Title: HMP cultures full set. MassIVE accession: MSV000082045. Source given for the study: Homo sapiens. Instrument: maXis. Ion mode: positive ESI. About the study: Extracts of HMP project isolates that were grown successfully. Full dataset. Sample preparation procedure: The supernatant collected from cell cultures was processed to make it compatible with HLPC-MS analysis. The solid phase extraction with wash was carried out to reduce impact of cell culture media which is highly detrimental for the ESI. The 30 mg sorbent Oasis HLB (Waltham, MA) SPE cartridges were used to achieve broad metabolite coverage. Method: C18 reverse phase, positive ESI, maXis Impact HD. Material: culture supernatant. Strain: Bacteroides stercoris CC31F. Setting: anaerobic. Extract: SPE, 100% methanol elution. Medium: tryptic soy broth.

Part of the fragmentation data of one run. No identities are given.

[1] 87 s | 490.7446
- (84.0439 2)
- (84.0801 4)
- (110.0710 9)
- (116.0699 12)
- (120.0802 3)
- (129.1018 7)
- (176.1187 3)
- (217.1331 3)
- (229.1553 6)
- (244.1294 6)
- (245.1287 5)
- (261.1243 4)
- (303.1541 3)
- (341.1828 7)
- (360.6871 100)
- (361.1891 38)
- (361.6929 7)
- (488.2447 5)

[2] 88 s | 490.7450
- (84.0802 5)
- (110.0711 11)
- (116.0707 12)
- (120.0808 3)
- (129.1009 8)
- (217.1333 4)
- (226.1180 3)
- (229.1554 6)
- (244.1290 7)
- (245.1278 7)
- (261.1264 2)
- (341.1810 6)
- (342.1872 2)
- (360.6875 100)
- (361.1889 43)
- (361.6900 8)
- (488.2520 5)

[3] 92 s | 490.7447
- (84.0801 3)
- (110.0701 9)
- (116.0704 14)
- (129.1007 5)
- (156.0756 2)
- (176.1175 3)
- (217.1341 4)
- (226.1194 2)
- (244.1283 6)
- (245.1288 7)
- (289.1599 3)
- (303.1536 3)
- (315.0600 2)
- (341.1854 5)
- (360.6874 100)
- (361.1888 45)
- (361.6902 8)
- (488.2521 4)

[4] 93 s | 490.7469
- (84.0805 3)
- (86.0957 2)
- (110.0718 8)
- (116.0712 13)
- (120.0807 3)
- (129.1017 10)
- (176.1168 4)
- (217.1331 4)
- (244.1311 8)
- (245.1283 6)
- (303.1594 3)
- (341.1848 5)
- (360.6888 100)
- (361.1893 35)
- (361.6917 8)
- (488.2573 4)

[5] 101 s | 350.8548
- (84.0460 14)
- (86.0949 34)
- (101.0734 9)
- (110.0714 100)
- (116.0704 48)
- (155.0943 22)
- (181.0996 10)
- (183.1492 25)
- (191.0855 9)
- (209.0968 11)
- (213.1232 48)
- (237.1257 14)
- (238.1249 10)
- (251.1381 10)
- (259.1339 11)
- (266.1243 46)
- (301.1516 10)
- (310.1794 12)
- (310.6850 13)
- (315.1530 40)
- (325.1869 13)
- (349.1762 14)

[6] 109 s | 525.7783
- (84.0437 5)
- (93.0460 5)
- (101.0699 6)
- (110.0718 16)
- (111.0750 5)
- (155.0944 18)
- (207.1250 5)
- (213.1239 100)
- (214.1291 6)
- (235.1190 10)
- (237.1202 5)
- (266.1249 18)
- (315.1515 6)
- (341.2198 8)
- (363.1818 16)
- (363.6842 6)
- (405.7248 5)
- (419.7161 35)
- (420.2237 10)
- (468.2478 7)
- (474.2269 6)
- (525.7797 11)

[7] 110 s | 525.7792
- (101.0712 4)
- (110.0711 21)
- (116.0699 10)
- (155.0933 12)
- (176.0813 4)
- (213.1238 100)
- (214.1300 8)
- (229.0944 4)
- (235.1176 10)
- (244.1720 4)
- (249.1020 7)
- (266.1267 16)
- (315.1550 6)
- (341.2198 6)
- (363.1775 17)
- (405.7233 14)
- (406.2270 7)
- (419.7188 16)
- (420.2234 9)
- (468.2526 4)
- (500.2410 6)
- (525.7802 9)

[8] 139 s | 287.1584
- (86.0956 2)
- (110.0699 2)
- (112.0857 11)
- (113.0702 3)
- (116.0693 100)
- (117.0723 6)
- (120.0797 13)
- (127.0850 9)
- (142.0961 44)
- (155.0802 4)
- (156.0926 5)
- (157.1067 4)
- (169.1068 11)
- (186.1329 15)
- (197.1014 6)
- (214.1280 70)
- (215.1313 6)
- (217.1325 3)

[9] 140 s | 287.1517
- (98.0581 2)
- (112.0834 18)
- (113.0666 5)
- (116.0665 100)
- (117.0692 6)
- (120.0761 15)
- (127.0819 14)
- (129.1107 2)
- (140.0777 3)
- (142.0931 36)
- (155.0763 9)
- (156.0904 4)
- (157.1022 4)
- (169.1031 16)
- (186.1284 23)
- (197.0968 6)
- (214.1227 76)
- (215.1264 7)
- (217.1259 3)

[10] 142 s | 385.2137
- (86.0896 10)
- (116.0602 3)
- (127.0761 17)
- (155.0692 20)
- (169.1198 5)
- (171.0984 4)
- (215.1219 100)
- (216.1243 7)
- (226.1366 2)
- (254.1289 3)
- (268.1440 7)
- (272.1383 37)
- (273.1417 4)
- (339.2141 4)
- (385.2146 12)

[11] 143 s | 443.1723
- (84.0722 12)
- (86.0875 15)
- (110.0596 72)
- (115.0746 6)
- (116.0584 100)
- (117.0611 6)
- (120.0676 18)
- (129.0884 17)
- (155.0760 6)
- (213.0999 8)
- (240.1066 6)
- (263.1124 7)
- (266.1336 13)
- (298.1223 12)
- (312.1192 22)
- (320.1333 18)
- (371.6512 64)
- (372.1531 28)
- (377.1538 9)
- (386.1470 10)
- (395.1633 8)
- (443.1732 14)

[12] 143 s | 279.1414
- (84.0697 3)
- (86.0872 100)
- (87.0905 8)
- (107.0389 4)
- (110.0599 4)
- (116.0596 12)
- (120.0683 11)
- (129.0896 2)
- (136.0628 5)
- (166.0681 9)
- (170.0433 2)
- (195.0914 2)
- (279.1396 8)

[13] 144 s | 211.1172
- (86.0851 12)
- (87.0897 1)
- (98.0471 4)
- (114.0764 4)
- (127.0698 1)
- (137.0531 1)
- (138.1101 6)
- (139.1127 1)
- (153.0462 2)
- (154.0538 12)
- (155.0571 1)
- (155.1347 3)
- (166.0990 1)
- (183.1257 11)
- (184.1287 1)
- (194.0935 1)
- (211.1173 100)

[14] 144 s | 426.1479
- (83.0494 3)
- (91.0420 3)
- (103.0409 3)
- (116.0554 87)
- (117.0585 3)
- (119.0337 8)
- (120.0651 95)
- (121.0683 7)
- (136.0579 96)
- (137.0615 8)
- (139.1051 12)
- (167.0970 5)
- (195.0877 16)
- (215.1123 3)
- (279.0983 15)
- (283.1078 100)
- (284.1115 15)
- (311.0996 24)
- (312.1031 3)

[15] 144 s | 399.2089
- (86.0858 5)
- (116.0558 3)
- (143.0988 10)
- (157.1127 3)
- (171.0907 5)
- (183.1262 2)
- (201.0976 2)
- (213.0980 3)
- (215.1124 11)
- (229.1259 100)
- (230.1287 9)

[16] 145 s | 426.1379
- (91.0401 4)
- (103.0385 2)
- (116.0527 81)
- (117.0557 4)
- (119.0306 6)
- (120.0623 87)
- (121.0657 8)
- (136.0548 88)
- (137.0580 8)
- (139.1018 7)
- (167.0924 3)
- (195.0836 13)
- (201.0928 2)
- (215.1059 2)
- (279.0914 13)
- (283.1013 100)
- (284.1046 15)
- (311.0925 22)
- (312.0953 4)

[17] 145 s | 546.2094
- (116.0529 21)
- (127.0670 6)
- (136.0551 29)
- (143.0958 14)
- (171.0863 8)
- (195.0840 6)
- (213.0918 5)
- (215.1063 29)
- (233.0934 52)
- (234.0962 9)
- (261.0840 81)
- (262.0871 12)
- (268.1243 14)
- (272.1185 7)
- (279.0923 13)
- (376.1295 100)
- (377.1325 21)
- (385.1859 8)
- (427.1904 12)
- (431.1624 7)
- (511.1974 7)
- (546.2106 5)

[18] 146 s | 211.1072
- (86.0812 13)
- (98.0424 5)
- (114.0719 1)
- (138.1037 3)
- (153.0370 1)
- (154.0463 7)
- (155.0529 1)
- (155.1269 2)
- (183.1175 9)
- (184.1203 1)
- (211.1071 100)

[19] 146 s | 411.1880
- (86.0807 4)
- (98.0791 5)
- (112.0914 7)
- (116.0505 6)
- (139.0983 11)
- (141.1144 3)
- (153.0754 27)
- (167.0894 8)
- (169.1043 20)
- (181.0650 8)
- (195.0788 15)
- (197.0943 31)
- (198.0949 4)
- (201.0874 5)
- (211.1099 3)
- (215.1018 100)
- (216.1031 10)
- (294.1294 4)
- (298.1235 52)
- (299.1277 8)
- (365.1898 5)
- (411.1880 30)

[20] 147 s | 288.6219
- (83.0442 3)
- (86.0790 26)
- (93.0262 3)
- (95.0410 2)
- (110.0490 100)
- (111.0519 6)
- (116.0471 73)
- (117.0500 3)
- (138.0386 5)
- (161.0780 6)
- (178.0981 30)
- (183.1121 3)
- (206.0883 4)
- (223.1115 38)
- (224.1142 4)
- (251.1004 40)
- (252.1042 6)

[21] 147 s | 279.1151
- (86.0792 38)
- (87.0828 2)
- (103.0314 4)
- (120.0567 100)
- (121.0594 9)
- (132.0753 3)
- (166.0541 8)
- (233.1183 3)
- (279.1150 10)

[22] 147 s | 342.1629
- (86.0769 9)
- (183.1085 9)
- (211.0971 11)
- (229.1039 100)
- (230.1066 11)
- (342.1628 20)

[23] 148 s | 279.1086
- (84.0254 2)
- (86.0768 99)
- (87.0799 4)
- (103.0327 4)
- (110.0449 3)
- (116.0449 2)
- (120.0538 100)
- (121.0566 12)
- (130.0368 2)
- (166.0499 15)
- (167.0539 4)
- (233.1156 3)
- (279.1099 11)

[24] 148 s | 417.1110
- (86.0747 3)
- (116.0418 21)
- (120.0507 25)
- (121.0534 2)
- (127.0553 59)
- (128.0583 4)
- (155.0431 100)
- (156.0460 7)
- (211.0922 30)
- (217.0811 2)
- (229.0984 6)
- (263.0747 14)
- (274.0871 18)
- (275.0903 2)
- (302.0756 57)
- (303.0785 9)
- (417.1100 15)

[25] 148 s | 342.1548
- (86.0752 30)
- (87.0779 2)
- (116.0418 8)
- (120.0505 3)
- (129.0692 2)
- (183.1038 34)
- (184.1067 4)
- (185.1201 11)
- (199.1309 7)
- (211.0923 25)
- (213.1061 6)
- (227.1184 5)
- (229.0986 100)
- (230.1009 11)
- (231.1078 3)
- (245.1257 5)
- (342.1547 34)

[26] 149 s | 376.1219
- (84.0577 6)
- (86.0732 33)
- (103.0256 3)
- (116.0391 95)
- (117.0415 4)
- (120.0481 100)
- (121.0513 7)
- (156.0382 3)
- (215.0805 4)
- (224.0825 3)
- (229.0930 8)
- (233.1021 79)
- (234.1043 9)
- (243.0692 4)
- (252.0715 3)
- (261.0902 29)
- (262.0923 4)
- (297.0812 4)
- (312.0763 4)
- (315.0852 16)
- (316.0900 4)
- (339.0771 4)

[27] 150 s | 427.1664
- (86.0707 15)
- (116.0361 9)
- (120.0452 5)
- (136.0356 6)
- (169.0836 5)
- (171.0999 2)
- (183.0963 4)
- (185.1109 10)
- (197.0703 5)
- (199.0855 4)
- (211.0826 9)
- (213.0979 7)
- (215.0760 100)
- (216.0791 9)
- (229.0875 3)
- (283.0621 4)
- (310.1222 9)
- (312.1007 3)
- (328.1268 3)
- (425.1509 8)

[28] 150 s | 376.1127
- (84.0561 4)
- (86.0710 31)
- (116.0364 100)
- (117.0390 5)
- (120.0454 96)
- (121.0482 9)
- (156.0350 4)
- (168.0317 3)
- (215.0782 3)
- (229.0880 6)
- (233.0969 88)
- (234.1003 10)
- (243.0638 4)
- (252.0640 3)
- (261.0831 31)
- (262.0889 5)
- (285.0770 3)
- (297.0726 3)
- (312.0672 3)
- (315.0767 15)
- (316.0838 3)
- (339.0699 4)

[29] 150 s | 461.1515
- (86.0707 27)
- (110.0383 90)
- (116.0347 15)
- (120.0461 18)
- (169.0841 26)
- (178.0822 30)
- (183.0945 19)
- (197.0706 37)
- (205.0383 10)
- (211.0812 12)
- (215.0753 10)
- (223.0901 55)
- (229.0873 66)
- (245.0567 19)
- (251.0767 100)
- (252.0788 18)
- (263.0615 24)
- (360.0858 65)
- (361.0905 15)
- (433.1644 16)
- (459.1278 23)
- (461.1530 35)

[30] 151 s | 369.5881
- (86.0686 22)
- (110.0368 13)
- (116.0335 100)
- (117.0358 4)
- (128.0298 13)
- (132.0380 16)
- (188.0233 7)
- (190.0364 3)
- (201.0744 13)
- (218.0231 7)
- (223.0844 4)
- (229.0609 9)
- (236.0283 18)
- (254.0334 21)
- (257.0468 17)
- (264.0140 7)
- (272.0385 9)
- (275.0523 8)
- (329.0565 4)
- (331.0696 4)
- (349.0767 6)
- (359.0561 6)

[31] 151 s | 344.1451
- (86.0689 100)
- (87.0723 7)
- (110.0370 9)
- (114.0918 5)
- (116.0336 34)
- (142.0770 30)
- (183.0910 9)
- (185.1069 79)
- (186.1090 10)
- (199.0820 9)
- (199.1186 12)
- (211.0786 16)
- (213.0931 49)
- (214.0968 5)
- (227.0665 13)
- (227.1034 9)
- (229.0818 37)
- (230.0862 7)
- (231.0602 13)
- (231.0975 26)
- (245.1106 10)
- (342.1334 11)

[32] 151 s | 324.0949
- (86.0692 34)
- (110.0362 38)
- (116.0333 100)
- (117.0351 8)
- (120.0418 4)
- (130.0213 5)
- (136.0423 13)
- (138.0216 13)
- (148.0403 5)
- (166.0085 18)
- (181.0492 16)
- (192.0154 16)
- (196.0648 12)
- (209.0372 61)
- (210.0444 5)
- (211.0766 5)
- (233.0633 6)
- (251.0714 4)
- (261.0491 4)
- (277.0423 6)
- (279.0552 5)
- (322.0859 49)

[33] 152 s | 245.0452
- (98.0260 3)
- (111.9880 1)
- (120.0398 29)
- (121.0412 2)
- (125.0287 2)
- (126.0344 1)
- (131.0049 1)
- (137.0243 1)
- (148.0252 2)
- (153.0136 7)
- (154.0213 34)
- (155.0258 3)
- (172.0550 6)
- (200.0393 1)
- (217.0590 11)
- (218.0614 2)
- (245.0454 100)

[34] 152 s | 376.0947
- (84.0521 9)
- (86.0672 39)
- (110.0339 4)
- (116.0306 100)
- (120.0393 77)
- (121.0410 7)
- (132.0378 4)
- (149.0210 4)
- (156.0286 4)
- (188.0080 5)
- (194.0520 4)
- (205.0261 5)
- (224.0680 5)
- (229.0766 8)
- (233.0857 70)
- (234.0864 13)
- (261.0706 31)
- (262.0286 6)
- (262.0731 7)
- (263.0507 13)
- (265.0615 4)
- (315.0631 16)

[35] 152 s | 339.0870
- (86.0666 38)
- (110.0338 28)
- (116.0312 100)
- (117.0358 8)
- (120.0426 8)
- (121.0436 8)
- (122.0266 5)
- (132.0582 5)
- (143.0695 11)
- (144.0702 8)
- (166.0060 10)
- (166.0396 4)
- (167.0372 8)
- (178.0445 6)
- (195.0204 12)
- (211.0498 12)
- (212.0319 5)
- (222.0139 4)
- (229.0795 13)
- (239.0325 37)
- (240.0396 6)
- (261.0462 6)

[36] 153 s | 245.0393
- (98.0237 3)
- (103.0159 1)
- (105.0292 1)
- (120.0370 24)
- (121.0394 2)
- (125.0240 1)
- (126.0330 1)
- (131.0007 1)
- (137.0227 1)
- (148.0214 1)
- (153.0100 2)
- (154.0172 23)
- (155.0181 1)
- (172.0489 3)
- (189.0714 1)
- (200.0359 1)
- (217.0546 10)
- (218.0578 2)
- (228.0194 1)
- (245.0393 100)

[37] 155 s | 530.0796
- (86.0606 11)
- (116.0230 31)
- (120.0316 23)
- (130.0113 11)
- (169.0272 11)
- (171.0422 10)
- (217.0443 62)
- (218.0491 7)
- (229.0587 8)
- (245.0278 100)
- (246.0292 14)
- (263.0311 20)
- (268.0545 24)
- (286.0596 8)
- (316.0362 8)
- (357.0671 20)
- (360.0435 87)
- (361.0479 19)
- (387.0793 17)
- (415.0625 22)
- (431.0514 13)
- (530.0760 9)

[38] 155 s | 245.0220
- (98.0171 10)
- (103.0092 1)
- (120.0282 48)
- (121.0321 3)
- (152.9995 4)
- (154.0065 27)
- (155.0104 2)
- (172.0376 4)
- (217.0396 7)
- (218.0416 1)
- (245.0223 100)

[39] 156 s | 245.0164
- (86.0572 1)
- (98.0150 11)
- (103.0067 2)
- (120.0256 53)
- (121.0282 5)
- (125.0134 1)
- (130.9873 1)
- (152.9953 4)
- (154.0031 33)
- (155.0051 2)
- (172.0336 5)
- (217.0345 9)
- (218.0372 2)
- (245.0167 100)

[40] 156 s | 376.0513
- (86.0571 4)
- (116.0168 2)
- (120.0258 32)
- (121.0277 2)
- (183.0658 3)
- (217.0340 25)
- (218.0383 3)
- (229.0499 100)
- (230.0523 9)
- (245.0165 20)
- (246.0195 3)
- (263.0196 3)
- (279.0431 4)
- (376.0509 34)

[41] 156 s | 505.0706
- (86.0567 7)
- (116.0176 3)
- (120.0258 2)
- (136.0136 19)
- (229.0498 100)
- (230.0525 12)
- (249.0459 11)
- (277.0276 3)

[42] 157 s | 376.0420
- (86.0544 6)
- (116.0146 6)
- (120.0226 33)
- (121.0250 3)
- (183.0615 2)
- (185.0750 5)
- (217.0294 20)
- (218.0304 2)
- (229.0448 100)
- (230.0472 7)
- (245.0101 17)
- (246.0153 3)
- (263.0114 2)
- (376.0420 32)

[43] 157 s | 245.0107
- (86.0563 2)
- (93.0250 2)
- (98.0126 14)
- (99.0151 2)
- (103.0035 2)
- (114.9999 3)
- (120.0231 45)
- (121.0276 2)
- (125.0090 2)
- (130.9819 4)
- (147.0066 1)
- (152.9935 6)
- (153.9994 35)
- (163.0001 2)
- (172.0291 4)
- (185.0082 1)
- (191.0763 1)
- (197.0400 2)
- (217.0278 7)
- (218.0365 3)
- (227.9994 1)
- (245.0102 100)

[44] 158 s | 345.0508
- (86.0539 35)
- (110.0172 37)
- (116.0130 100)
- (117.0150 6)
- (137.9984 5)
- (165.9792 22)
- (178.0466 9)
- (183.0592 4)
- (190.0409 3)
- (211.0409 3)
- (217.0447 7)
- (223.0459 14)
- (224.0450 2)
- (229.0432 3)
- (233.0265 4)
- (234.0100 13)
- (251.0265 54)
- (252.0272 6)
- (261.0071 7)
- (279.0076 5)
- (324.0702 2)

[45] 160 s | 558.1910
- (86.0754 2)
- (116.0426 4)
- (120.0513 3)
- (171.1069 4)
- (197.0800 2)
- (199.0951 4)
- (213.0721 3)
- (217.0792 2)
- (263.0736 26)
- (264.0779 4)
- (296.1227 2)
- (360.1028 100)
- (361.1053 23)
- (362.1079 2)

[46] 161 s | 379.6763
- (84.0382 20)
- (102.0460 52)
- (118.0760 94)
- (120.0705 49)
- (141.0917 14)
- (143.1055 75)
- (169.0832 20)
- (169.1197 15)
- (171.0979 52)
- (183.0976 22)
- (194.1066 11)
- (199.0901 40)
- (217.1161 100)
- (218.1194 17)
- (227.0835 56)
- (229.0962 36)
- (245.1084 95)
- (247.1107 11)
- (268.1436 70)
- (316.1403 12)
- (326.1416 21)
- (344.1538 80)

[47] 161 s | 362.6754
- (86.0890 13)
- (116.0608 100)
- (117.0636 4)
- (120.0704 9)
- (127.0753 8)
- (138.1163 2)
- (151.0376 3)
- (155.0697 18)
- (170.0444 2)
- (183.1343 11)
- (205.0775 4)
- (217.1165 21)
- (218.1208 2)
- (222.1023 5)
- (240.1484 2)
- (245.1084 17)
- (250.0962 2)
- (252.1144 8)
- (263.0914 3)
- (337.1946 22)
- (338.2001 3)
- (342.1544 2)

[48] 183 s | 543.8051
- (86.0949 14)
- (116.0708 100)
- (120.0564 37)
- (120.0829 11)
- (130.0671 8)
- (132.1057 9)
- (156.0790 8)
- (190.1028 8)
- (194.1168 8)
- (213.1247 7)
- (229.1595 14)
- (230.1026 8)
- (233.1407 36)
- (245.1003 8)
- (257.1259 7)
- (261.1346 9)
- (283.1093 7)
- (341.1910 15)
- (342.1815 7)
- (364.1669 9)
- (381.7080 10)
- (392.1678 6)

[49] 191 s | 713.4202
- (98.0593 3)
- (120.0806 8)
- (195.1128 3)
- (213.1567 2)
- (217.1332 11)
- (229.1558 3)
- (241.1555 3)
- (245.1283 8)
- (246.1302 2)
- (263.1375 3)
- (279.1711 5)
- (338.2098 4)
- (342.1797 2)
- (353.2310 6)
- (360.1941 6)
- (376.2235 9)
- (473.2751 100)
- (474.2783 33)
- (572.3427 9)
- (573.3418 3)
- (711.3835 2)
- (713.4192 2)

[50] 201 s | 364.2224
- (79.0525 3)
- (110.0845 4)
- (116.0732 3)
- (125.1140 5)
- (134.0516 3)
- (137.1093 6)
- (138.0796 6)
- (140.1089 4)
- (152.0693 3)
- (153.1003 24)
- (206.0616 4)
- (221.1648 16)
- (223.1853 3)
- (225.0929 3)
- (235.1194 3)
- (237.1505 4)
- (240.1168 4)
- (249.1626 8)
- (250.1917 3)
- (322.1254 3)
- (330.1718 3)
- (364.2243 100)

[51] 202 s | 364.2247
- (84.0801 4)
- (87.0980 5)
- (123.0864 6)
- (133.0247 4)
- (138.0542 5)
- (138.0816 21)
- (153.1021 53)
- (170.0641 4)
- (172.0650 6)
- (179.1095 4)
- (193.1705 8)
- (206.0615 8)
- (221.1671 26)
- (222.1689 5)
- (226.1157 4)
- (228.1167 4)
- (229.1403 5)
- (230.0721 6)
- (249.1649 7)
- (264.0849 5)
- (289.0993 5)
- (364.2245 100)

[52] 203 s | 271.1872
- (87.1068 8)
- (113.0593 5)
- (131.0835 4)
- (133.0692 3)
- (142.9425 5)
- (143.0716 4)
- (145.0693 6)
- (159.0631 9)
- (183.0855 5)
- (185.1648 6)
- (188.0746 5)
- (195.1379 18)
- (211.1439 7)
- (212.2326 4)
- (225.1130 4)
- (230.1180 5)
- (252.2260 4)
- (253.1405 5)
- (255.1624 36)
- (256.1595 6)
- (269.1397 8)
- (271.1873 100)

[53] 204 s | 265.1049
- (86.0943 15)
- (103.0043 7)
- (109.0867 10)
- (118.9767 9)
- (122.0597 9)
- (129.0541 7)
- (131.0471 8)
- (140.0454 7)
- (145.0788 7)
- (150.1283 9)
- (153.0512 18)
- (154.0898 9)
- (167.0615 7)
- (181.0787 11)
- (190.1188 7)
- (204.0139 7)
- (204.9673 8)
- (210.0927 9)
- (231.1346 8)
- (233.0426 7)
- (255.1074 7)
- (265.1050 100)

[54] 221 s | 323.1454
- (83.0885 14)
- (86.0983 9)
- (119.0674 12)
- (135.0795 9)
- (141.0936 10)
- (155.0708 13)
- (161.1268 11)
- (183.0542 14)
- (192.8759 8)
- (193.1362 10)
- (196.0155 8)
- (218.1113 11)
- (233.1187 8)
- (241.0101 9)
- (251.1259 12)
- (276.1364 16)
- (289.0803 10)
- (299.0950 11)
- (303.9281 9)
- (317.0964 14)
- (321.0913 9)
- (323.1439 100)

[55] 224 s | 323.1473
- (86.0958 10)
- (137.9916 11)
- (147.1135 9)
- (171.0702 10)
- (186.0142 12)
- (205.0760 6)
- (222.0490 8)
- (228.1577 9)
- (240.0790 7)
- (249.1108 11)
- (253.0891 6)
- (255.0964 14)
- (258.0677 7)
- (276.1378 7)
- (280.1962 9)
- (299.0931 16)
- (301.9252 11)
- (303.0399 8)
- (317.1039 7)
- (321.2008 8)
- (321.2460 9)
- (323.1510 100)

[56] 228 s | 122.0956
- (77.0409 17)
- (79.0553 12)
- (105.0683 100)
- (112.9710 9)

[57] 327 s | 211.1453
- (86.0979 6)
- (98.0590 13)
- (126.0739 5)
- (138.1412 4)
- (153.0715 3)
- (154.0746 7)
- (169.1528 5)
- (179.8864 3)
- (183.1556 5)
- (203.0587 4)
- (211.1468 100)

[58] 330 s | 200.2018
- (76.9279 13)
- (83.0840 9)
- (84.0826 10)
- (97.1003 7)
- (100.0016 7)
- (111.1184 10)
- (111.9724 7)
- (115.9983 7)
- (116.1355 9)
- (116.9854 9)
- (123.0549 7)
- (126.0915 10)
- (127.1072 8)
- (137.0373 8)
- (141.9393 10)
- (144.9465 12)
- (170.1316 9)
- (177.0617 8)
- (182.1203 8)
- (189.0122 12)
- (189.0585 9)
- (200.2042 100)

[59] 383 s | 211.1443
- (86.0824 5)
- (86.0966 10)
- (98.0596 13)
- (110.0615 5)
- (114.0879 4)
- (126.0755 5)
- (127.9899 5)
- (138.1260 6)
- (152.0659 5)
- (154.0746 10)
- (155.0787 10)
- (155.1462 4)
- (168.8849 4)
- (172.9522 6)
- (183.1274 5)
- (183.1617 7)
- (211.1459 100)

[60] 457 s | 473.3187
- (106.9635 4)
- (133.1016 4)
- (173.0340 7)
- (212.1445 7)
- (229.0895 5)
- (233.1358 6)
- (249.0648 69)
- (250.0679 17)
- (252.0861 4)
- (305.1305 57)
- (306.1299 15)
- (333.0691 5)
- (340.1917 5)
- (361.1965 91)
- (362.1971 9)
- (363.1927 5)
- (417.0136 4)
- (417.1997 4)
- (417.2537 100)
- (418.2612 26)
- (437.2319 5)
- (473.3203 48)

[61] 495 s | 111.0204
- (79.0009 36)
- (83.9974 5)
- (84.9949 4)
- (88.0051 100)
- (88.1025 6)
- (89.0035 20)
- (93.0033 6)
- (97.0098 77)
- (97.9993 15)
- (100.0128 6)
- (101.0530 2)
- (106.0119 9)
- (107.0120 4)
- (109.0139 3)

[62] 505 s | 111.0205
- (78.9988 91)
- (79.9983 13)
- (83.0672 12)
- (83.9948 32)
- (88.0042 59)
- (88.9990 37)
- (92.0495 9)
- (93.0003 12)
- (97.0097 100)
- (104.9753 5)

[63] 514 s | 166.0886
- (83.0619 10)
- (97.0740 8)
- (120.0521 11)
- (120.0791 100)
- (124.0611 5)
- (124.0838 43)
- (125.0704 8)
- (126.9943 6)
- (131.0471 9)
- (135.0926 11)
- (137.1794 8)
- (148.0844 15)
- (149.0970 11)
- (166.0909 28)
